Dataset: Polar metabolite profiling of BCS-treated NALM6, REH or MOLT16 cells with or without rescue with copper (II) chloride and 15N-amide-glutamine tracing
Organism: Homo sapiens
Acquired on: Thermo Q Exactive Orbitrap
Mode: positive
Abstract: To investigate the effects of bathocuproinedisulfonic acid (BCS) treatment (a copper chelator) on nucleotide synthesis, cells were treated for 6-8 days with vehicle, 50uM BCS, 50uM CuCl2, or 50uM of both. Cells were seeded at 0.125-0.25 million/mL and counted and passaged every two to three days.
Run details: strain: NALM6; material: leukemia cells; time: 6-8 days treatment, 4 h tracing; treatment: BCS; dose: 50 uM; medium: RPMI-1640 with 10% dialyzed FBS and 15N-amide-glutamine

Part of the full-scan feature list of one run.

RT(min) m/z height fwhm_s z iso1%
5.91 102.055 9.9e5 9 - -
5.94 245.065 7.6e5 31 1 15
5.99 86.096 6.4e6 10 - -
5.99 124.087 2.5e6 6 - -
6.04 156.072 3.4e6 6 - -
6.04 138.049 1.1e6 6 - -
6.04 133.032 9.1e5 6 - -
6.13 156.072 9.7e6 6 - -
6.13 150.058 6.3e6 7 - -
6.13 124.087 2.5e6 7 - -
6.13 168.011 1.9e6 66 - -
6.18 337.030 2.4e6 69 1 15
6.18 130.159 1.0e6 31 1 9
6.18 319.019 7.7e5 63 1 24
6.21 205.097 2.4e6 22 - -
6.23 150.058 1.0e7 6 1 5
6.23 188.071 3.3e6 23 1 11
6.23 160.060 7.5e5 37 1 8
6.25 109.063 8.3e5 22 - -
6.25 158.068 7.4e5 25 - -
6.28 156.072 1.7e7 13 - -
6.28 138.049 5.6e6 23 - -
6.28 133.032 4.0e6 15 1 5
6.28 192.050 1.5e6 29 1 6
6.28 203.103 1.4e6 22 1 10
6.28 155.069 7.5e5 23 - -
6.30 90.055 1.5e6 34 1 4
6.30 98.071 9.7e5 12 - -
6.43 102.055 6.6e6 43 1 5
6.45 222.097 1.0e6 74 1 10
6.50 141.066 2.3e6 19 1 7
6.50 159.076 1.8e6 19 1 7
6.65 152.057 7.1e5 18 1 6
6.79 418.960 4.1e6 72 1 16
6.79 814.929 3.4e6 82 1 35
6.79 434.933 8.0e5 54 1 15
6.82 124.087 1.3e6 22 - -
7.04 118.086 4.0e6 24 - -
7.04 158.154 1.9e6 21 1 9
7.07 124.100 3.0e6 27 - -
7.07 77.091 7.4e5 24 - -
7.09 117.074 9.9e5 6 - -
7.12 120.066 1.1e7 31 1 4
7.14 100.112 8.5e5 115 1 6
7.16 165.051 1.3e6 28 1 5
7.26 124.087 1.9e6 6 1 6
7.26 139.050 1.5e6 13 1 7
7.29 282.082 1.1e6 13 1 9
7.31 157.061 2.9e6 13 1 7
7.31 192.050 1.2e6 13 1 8
7.31 127.050 7.0e5 13 - -
7.34 116.071 8.2e7 21 1 6
7.34 122.084 1.3e7 21 - -
7.34 70.065 1.9e6 21 1 6
7.36 117.074 4.9e6 21 1 3
7.36 275.086 1.4e6 19 1 11
7.36 202.071 9.3e5 18 - -
7.36 306.080 8.8e5 12 1 13
7.36 74.096 8.0e5 49 - -
7.36 229.081 7.0e5 12 1 13
7.36 75.076 6.6e5 21 - -
7.41 145.099 7.6e5 4 - -
7.43 378.138 3.9e6 13 1 18
7.43 247.092 1.3e6 16 1 10
7.43 191.103 6.8e5 18 - -
7.46 102.055 1.2e6 55 - -
7.46 122.096 6.7e5 118 - -
7.48 124.087 1.8e6 7 - -
7.48 98.071 7.4e5 6 - -
7.48 85.076 6.8e5 9 - -
7.53 118.086 1.8e6 49 - -
7.53 124.087 1.7e6 6 - -
7.53 454.176 1.6e6 13 1 11
7.53 444.149 1.4e6 12 1 25
7.53 206.102 8.2e5 21 1 9
7.53 382.133 7.2e5 28 1 18
7.56 263.075 3.5e7 21 1 11
7.56 192.109 1.6e7 15 - -
7.56 182.081 1.3e7 15 1 9
7.56 245.065 1.1e7 21 1 11
7.56 136.076 4.1e6 15 1 10
7.56 145.100 4.1e6 15 - -
7.56 174.085 3.8e6 13 - -
7.56 165.055 3.2e6 15 1 10
7.56 285.057 3.2e6 24 1 10
7.56 130.068 1.5e6 16 - -
7.56 115.039 1.5e6 22 1 6
7.56 123.044 1.2e6 15 1 8
7.56 127.076 8.8e5 15 - -
7.56 191.106 8.7e5 13 - -
7.56 187.072 8.2e5 21 - -
7.56 156.074 8.1e5 13 - -
7.56 220.081 7.4e5 28 - -
7.58 227.055 6.8e5 27 - -
7.63 171.077 1.1e6 16 1 8
7.63 220.094 8.3e5 21 1 11
7.66 189.087 3.3e6 16 1 7
7.66 292.101 8.8e5 37 1 13
7.68 217.082 7.1e5 22 1 7
7.68 164.055 7.0e5 68 - -
